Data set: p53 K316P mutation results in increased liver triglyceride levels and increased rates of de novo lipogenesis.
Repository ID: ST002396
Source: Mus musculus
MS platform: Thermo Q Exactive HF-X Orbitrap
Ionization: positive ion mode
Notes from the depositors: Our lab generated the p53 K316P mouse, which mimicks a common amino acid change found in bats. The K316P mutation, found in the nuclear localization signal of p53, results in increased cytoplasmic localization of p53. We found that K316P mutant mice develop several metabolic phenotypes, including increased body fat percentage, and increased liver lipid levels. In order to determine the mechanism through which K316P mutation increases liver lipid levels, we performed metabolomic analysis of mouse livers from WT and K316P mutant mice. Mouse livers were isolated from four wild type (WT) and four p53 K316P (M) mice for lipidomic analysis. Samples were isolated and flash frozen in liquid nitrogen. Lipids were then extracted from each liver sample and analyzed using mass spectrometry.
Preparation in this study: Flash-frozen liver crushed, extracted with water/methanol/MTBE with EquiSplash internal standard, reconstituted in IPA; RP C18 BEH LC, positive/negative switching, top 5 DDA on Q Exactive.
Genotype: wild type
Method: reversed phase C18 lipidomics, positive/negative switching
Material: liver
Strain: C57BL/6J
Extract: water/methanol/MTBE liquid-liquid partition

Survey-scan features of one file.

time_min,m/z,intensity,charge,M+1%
12.01,715.5282,2.5e6,1,55
12.01,370.4049,2.2e6,-,-
12.01,591.4973,1.2e6,-,-
12.01,324.3262,1.0e6,-,-
12.01,538.5399,9.7e5,-,-
12.01,574.4922,7.7e5,-,-
12.03,666.6407,1.4e7,1,47
12.03,849.6839,9.9e6,-,-
12.03,643.5283,8.9e6,1,53
12.03,648.6293,8.7e6,1,48
12.03,688.6225,8.5e6,1,46
12.03,383.3526,4.7e6,-,-
12.03,756.6140,4.0e6,-,-
12.03,705.5013,3.9e6,1,52
12.03,796.6211,1.9e6,-,-
12.03,753.5967,1.6e6,-,-
12.03,201.1641,1.5e6,-,-
12.03,735.5733,1.3e6,-,-
12.03,361.2741,1.3e6,-,-
12.03,283.2633,1.1e6,-,-
12.06,855.6951,2.2e7,-,-
12.06,310.3107,1.9e7,1,20
12.06,918.6946,1.8e7,1,61
12.06,812.6705,1.3e7,-,-
12.06,615.5805,1.1e7,-,-
12.06,519.4781,9.7e6,1,40
12.06,694.7197,7.7e6,1,53
12.06,680.7040,6.6e6,-,-
12.06,309.3267,5.4e6,-,-
12.06,596.5980,5.1e6,-,-
12.06,1148.8301,3.1e6,-,-
12.06,874.6701,2.8e6,-,-
12.06,566.5705,1.1e6,-,-
12.06,792.6042,1.0e6,-,-
12.08,744.5928,2.4e7,1,55
12.08,852.6843,2.1e7,1,64
12.08,765.5226,1.3e7,1,59
12.08,640.6248,1.3e7,1,35
12.08,857.6825,7.3e6,1,23
12.08,709.5541,5.4e6,1,33
12.08,598.5928,4.8e6,-,-
12.08,645.4899,4.8e6,1,45
12.08,798.6343,3.7e6,1,55
12.08,635.6183,3.7e6,-,-
12.08,535.3787,3.1e6,-,-
12.08,1199.8150,3.0e6,-,-
12.08,577.4261,2.9e6,-,-
12.08,771.6047,2.8e6,1,72
12.08,467.3159,2.0e6,-,-
12.08,441.3005,1.9e6,-,-
12.08,509.3628,1.8e6,-,-
12.10,783.6745,2.3e7,-,-
12.10,1614.3619,7.4e6,1,72
12.10,1588.3561,6.6e6,1,117
12.10,834.6395,4.4e6,-,-
12.10,1201.8661,2.7e6,-,-
12.10,1610.3385,2.3e6,1,79
12.10,900.6007,2.0e6,-,-
12.10,901.6126,1.9e6,-,-
12.10,678.6396,1.8e6,-,-
12.10,241.2357,1.2e6,-,-
12.10,992.7454,8.3e5,-,-
12.12,807.6931,4.2e6,-,-
12.12,640.5991,3.8e6,-,-
12.12,891.6536,3.3e6,1,73
12.12,900.8013,2.1e6,-,-
12.12,881.6269,1.3e6,1,67
12.12,1036.7753,9.4e5,-,-
12.15,608.5982,1.1e7,1,42
12.15,250.2530,8.5e6,1,17
12.15,572.5769,8.1e6,1,37
12.15,684.6500,4.5e6,1,56
12.15,268.2637,3.5e6,-,-
12.15,720.6155,3.0e6,-,-
12.15,653.5485,2.5e6,-,-
12.15,267.2108,1.6e6,-,-
12.15,560.5770,1.3e6,-,-
12.15,908.6411,1.2e6,-,-
12.15,790.6256,1.2e6,-,-
12.17,634.6134,8.3e6,-,-
12.17,808.6225,7.9e6,-,-
12.17,662.6063,5.4e6,1,46
12.17,262.2531,4.6e6,-,-
12.17,832.7016,3.3e6,-,-
12.17,624.6294,3.3e6,-,-
12.17,772.6573,2.5e6,-,-
12.17,599.5956,2.3e6,-,-
12.17,725.5699,2.3e6,-,-
12.17,423.3622,2.1e6,-,-
12.17,696.6304,1.6e6,-,-
12.17,917.7233,1.5e6,-,-
12.17,537.4886,1.3e6,-,-
12.17,815.6336,1.2e6,-,-
12.17,607.6213,1.2e6,-,-
12.17,718.6324,9.5e5,-,-
12.17,339.3453,9.0e5,-,-
12.19,579.5353,1.8e7,1,40
12.19,668.6555,1.6e7,1,47
12.19,671.5594,1.5e7,1,59
12.19,603.5342,1.4e7,1,39
12.19,828.6833,1.1e7,1,55
12.19,830.7091,8.3e6,-,-
12.19,650.6449,6.7e6,1,50
12.19,367.3211,6.6e6,1,26
12.19,695.5595,6.4e6,-,-
12.19,758.6067,6.0e6,1,61
12.19,563.5403,5.6e6,1,40
12.19,632.5688,4.6e6,-,-
12.19,667.6062,3.0e6,-,-
12.19,687.5315,2.1e6,-,-
12.19,921.7133,1.9e6,-,-
12.19,877.7280,1.8e6,1,51
12.19,660.5903,9.3e5,-,-
12.21,619.5280,2.1e7,1,42
12.21,341.3053,1.8e7,1,22
12.21,339.2896,1.6e7,1,22
12.21,640.5884,1.1e7,1,45
12.21,313.2738,7.7e6,1,20
12.21,661.5164,4.9e6,1,42
12.21,876.6481,2.9e6,-,-
12.21,635.5019,2.4e6,-,-
12.21,633.5076,1.4e6,-,-
12.21,851.7117,8.2e5,-,-
12.21,754.6565,7.9e5,-,-
12.21,1080.7994,6.7e5,-,-
12.24,798.6837,2.8e7,1,53
12.24,836.6382,1.0e7,1,45
12.24,916.6739,6.3e6,-,-
12.24,866.6608,4.7e6,1,49
12.24,692.6190,3.4e6,1,47
12.24,737.5699,3.3e6,1,52
12.24,732.6178,3.3e6,1,57
12.24,439.3786,3.2e6,1,32
12.24,636.6294,3.1e6,1,53
12.24,683.5603,2.6e6,1,60
12.24,811.6446,1.9e6,-,-
12.24,669.6191,1.8e6,-,-
12.24,467.4099,1.8e6,-,-
12.24,329.1677,1.5e6,-,-
12.24,903.7429,1.4e6,-,-
12.24,489.4303,1.3e6,-,-
12.24,965.7188,1.3e6,-,-
12.24,960.7673,1.2e6,-,-
12.24,312.3627,1.2e6,-,-
12.24,423.3834,1.1e6,-,-
12.24,907.7730,9.4e5,-,-
12.24,574.4924,7.9e5,-,-
12.24,904.6960,6.4e5,-,-
12.26,760.6223,2.7e7,1,51
12.26,619.6024,1.3e7,1,50
12.26,697.5746,7.2e6,1,45
12.26,770.6294,5.7e6,-,-
12.26,782.6053,3.8e6,1,64
12.26,775.5850,3.7e6,1,62
12.26,784.6464,2.8e6,1,73
12.26,763.5858,2.4e6,-,-
12.26,919.7373,2.0e6,-,-
12.26,658.5870,2.0e6,-,-
12.26,880.7505,1.9e6,-,-
12.26,910.7516,1.9e6,-,-
12.26,915.7059,1.7e6,-,-
12.26,901.7281,1.5e6,1,82
12.26,677.5128,1.4e6,-,-
12.26,365.2781,1.3e6,-,-
12.26,652.5386,1.3e6,-,-
12.26,903.8203,1.1e6,-,-
12.26,914.7813,1.1e6,-,-
12.26,496.4445,1.0e6,-,-
12.26,901.8052,1.0e6,-,-
12.26,493.4261,7.5e5,-,-
12.28,589.5560,2.0e7,1,41
12.28,337.2737,1.3e7,1,23
12.28,631.5651,9.0e6,-,-
12.28,607.5646,7.7e6,1,37
12.28,734.6061,4.3e6,-,-
12.28,661.5406,4.0e6,-,-
12.28,893.7221,3.6e6,-,-
12.28,657.5429,2.1e6,1,50
12.28,941.7217,1.9e6,1,53
12.28,615.4980,1.8e6,-,-
12.28,740.6763,1.1e6,-,-
12.28,365.1058,1.1e6,-,-
12.28,613.4829,9.0e5,-,-
12.28,649.5201,9.0e5,-,-
12.31,841.7172,2.5e7,1,56
12.31,804.7040,2.5e7,1,27
12.31,847.7266,1.1e7,1,55
12.31,666.6037,5.9e6,-,-
12.31,369.3367,5.4e6,-,-
12.31,863.7022,4.0e6,-,-
12.31,1465.9737,3.0e6,1,90
12.31,524.4755,1.3e6,-,-
12.31,922.6630,1.2e6,-,-
12.31,905.7566,1.1e6,-,-
12.31,550.4914,7.8e5,-,-
12.33,1318.2329,2.6e7,1,97
12.33,686.5857,1.3e7,1,49
12.33,892.6788,5.9e6,-,-
12.33,654.6420,4.4e6,-,-
12.33,906.6772,2.3e6,-,-
